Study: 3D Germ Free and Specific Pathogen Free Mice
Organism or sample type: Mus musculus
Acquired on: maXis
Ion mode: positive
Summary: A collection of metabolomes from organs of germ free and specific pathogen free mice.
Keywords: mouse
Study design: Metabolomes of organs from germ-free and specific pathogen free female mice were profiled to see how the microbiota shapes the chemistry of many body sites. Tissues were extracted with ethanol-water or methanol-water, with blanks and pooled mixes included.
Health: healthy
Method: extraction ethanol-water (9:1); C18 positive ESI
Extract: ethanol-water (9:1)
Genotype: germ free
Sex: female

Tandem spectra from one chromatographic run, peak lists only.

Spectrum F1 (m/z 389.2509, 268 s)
[112.0163,12.99%]
[122.0406,10.71%]
[131.0889,9.74%]
[144.0930,9.74%]
[147.0862,9.09%]
[149.0277,41.72%]
[155.0920,13.31%]
[160.0472,11.20%]
[205.1389,9.74%]
[211.1323,9.25%]
[212.9849,9.74%]
[220.9752,10.06%]
[242.0815,11.04%]
[242.8925,10.55%]
[281.1239,10.06%]
[340.8180,9.90%]
[373.2122,11.52%]
[389.2504,100.00%]

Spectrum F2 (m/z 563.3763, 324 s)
[99.0939,11.02%]
[149.0891,12.02%]
[176.0313,9.35%]
[180.0975,8.68%]
[204.0530,11.19%]
[238.8637,11.19%]
[241.0777,9.68%]
[303.2781,9.18%]
[304.9455,9.35%]
[318.9140,11.35%]
[377.0820,9.35%]
[399.0201,8.68%]
[422.1296,10.69%]
[433.2578,8.68%]
[465.2658,8.85%]
[503.2412,8.68%]
[546.2547,9.85%]
[563.3766,100.00%]

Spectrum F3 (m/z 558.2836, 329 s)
[59.0657,12.35%]
[105.0757,12.76%]
[129.0757,12.96%]
[153.0762,13.17%]
[161.0395,12.14%]
[169.1116,16.66%]
[172.9903,12.96%]
[173.0208,12.14%]
[184.0767,100.00%]
[185.0772,12.76%]
[219.1086,12.35%]
[229.0072,12.76%]
[238.1664,12.35%]
[347.1479,13.17%]
[373.2235,12.96%]
[378.1707,14.61%]
[411.0489,13.38%]
[510.7600,16.26%]

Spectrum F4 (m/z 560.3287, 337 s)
[92.8633,11.63%]
[125.0094,10.66%]
[148.0072,13.18%]
[173.0293,14.34%]
[184.0753,100.00%]
[185.0771,11.43%]
[280.0945,10.85%]
[301.2107,12.02%]
[310.9584,12.99%]
[320.0927,11.24%]
[390.2996,11.05%]
[417.2619,11.05%]
[434.2708,14.54%]
[449.5435,11.63%]
[465.2602,16.66%]
[483.0059,12.79%]
[499.2387,24.04%]
[542.3264,15.89%]

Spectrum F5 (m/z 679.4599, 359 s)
[153.0663,13.09%]
[189.1307,11.13%]
[193.8618,9.57%]
[224.1303,14.84%]
[333.0787,14.26%]
[333.1295,13.87%]
[351.6699,12.70%]
[369.1602,10.55%]
[371.1527,10.74%]
[373.1583,10.16%]
[373.2043,9.96%]
[377.1393,11.52%]
[393.0619,10.74%]
[414.9554,11.52%]
[535.2202,12.30%]
[547.2393,9.77%]
[583.2166,12.11%]
[679.4604,100.00%]

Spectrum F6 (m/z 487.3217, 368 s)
[105.1184,12.72%]
[107.0612,10.21%]
[123.1210,10.21%]
[153.0638,10.98%]
[159.1230,13.29%]
[242.0318,10.79%]
[246.9863,11.76%]
[249.1245,12.72%]
[251.1996,12.14%]
[271.1026,10.98%]
[283.1169,12.92%]
[320.0752,11.18%]
[339.0108,12.14%]
[351.0139,10.79%]
[353.0017,10.21%]
[473.0883,11.76%]
[475.1962,13.29%]
[487.3204,100.00%]

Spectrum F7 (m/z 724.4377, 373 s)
[89.0723,10.80%]
[107.0593,10.63%]
[221.0904,8.47%]
[255.0518,11.13%]
[308.2134,8.97%]
[311.9939,9.14%]
[337.1435,10.13%]
[339.2308,10.30%]
[354.1646,10.30%]
[415.3605,8.80%]
[432.7899,8.80%]
[437.1934,100.00%]
[437.2531,13.78%]
[437.3092,9.14%]
[438.1369,8.97%]
[438.2007,57.62%]
[545.0933,10.30%]
[584.6885,11.30%]

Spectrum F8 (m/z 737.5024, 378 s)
[85.0483,10.13%]
[110.0748,7.96%]
[117.0985,13.02%]
[135.0049,9.12%]
[184.0833,10.13%]
[239.0603,8.39%]
[267.1606,10.57%]
[285.1513,8.25%]
[288.9502,9.26%]
[303.9778,7.96%]
[352.0209,8.11%]
[366.1648,10.85%]
[390.0180,9.41%]
[425.1982,9.41%]
[437.1859,14.48%]
[518.2983,8.25%]
[568.3469,12.16%]
[737.5006,100.00%]

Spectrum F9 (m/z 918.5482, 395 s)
[105.1185,12.04%]
[129.0826,12.04%]
[184.0793,14.62%]
[274.0861,13.12%]
[321.2359,11.83%]
[407.2814,17.85%]
[493.2528,12.26%]
[525.2747,17.20%]
[531.2630,16.77%]
[535.2112,13.77%]
[542.3307,15.70%]
[589.7753,11.83%]
[590.3209,100.00%]
[591.3192,14.40%]
[638.3501,12.68%]
[640.2399,13.98%]
[745.2328,12.04%]
[750.4351,13.77%]

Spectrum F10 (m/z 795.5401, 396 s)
[104.1150,31.79%]
[184.0765,20.90%]
[185.0754,13.04%]
[409.9740,12.85%]
[411.8881,12.50%]
[473.2005,13.75%]
[484.2675,16.97%]
[497.1926,21.25%]
[505.2006,21.07%]
[520.3350,18.03%]
[520.3818,16.60%]
[521.1934,17.32%]
[521.3463,18.40%]
[535.4416,14.28%]
[542.3116,25.90%]
[543.3262,17.50%]
[564.3304,12.85%]
[795.5424,100.00%]

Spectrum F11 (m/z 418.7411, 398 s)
[86.1073,38.23%]
[112.9946,60.60%]
[131.0844,44.12%]
[184.0773,100.00%]
[192.9801,37.65%]
[205.1220,39.40%]
[207.1053,38.82%]
[240.1048,54.10%]
[250.0985,37.06%]
[271.1390,37.65%]
[272.1481,39.99%]
[279.2308,36.47%]
[280.1217,37.65%]
[290.1644,37.65%]
[292.1555,38.82%]
[319.1292,39.40%]
[337.2026,40.58%]
[353.1218,47.66%]

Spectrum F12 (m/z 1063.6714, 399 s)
[104.1157,43.99%]
[105.1175,20.86%]
[184.0829,18.86%]
[333.6592,16.86%]
[507.2302,16.58%]
[520.3413,51.12%]
[521.3463,51.12%]
[542.3235,43.14%]
[544.3386,100.00%]
[545.3385,38.28%]
[546.3279,16.58%]
[566.3229,34.86%]
[567.3163,19.71%]
[582.3638,16.28%]
[590.3243,30.86%]
[692.1999,17.14%]
[922.4971,16.86%]
[1063.6792,28.56%]
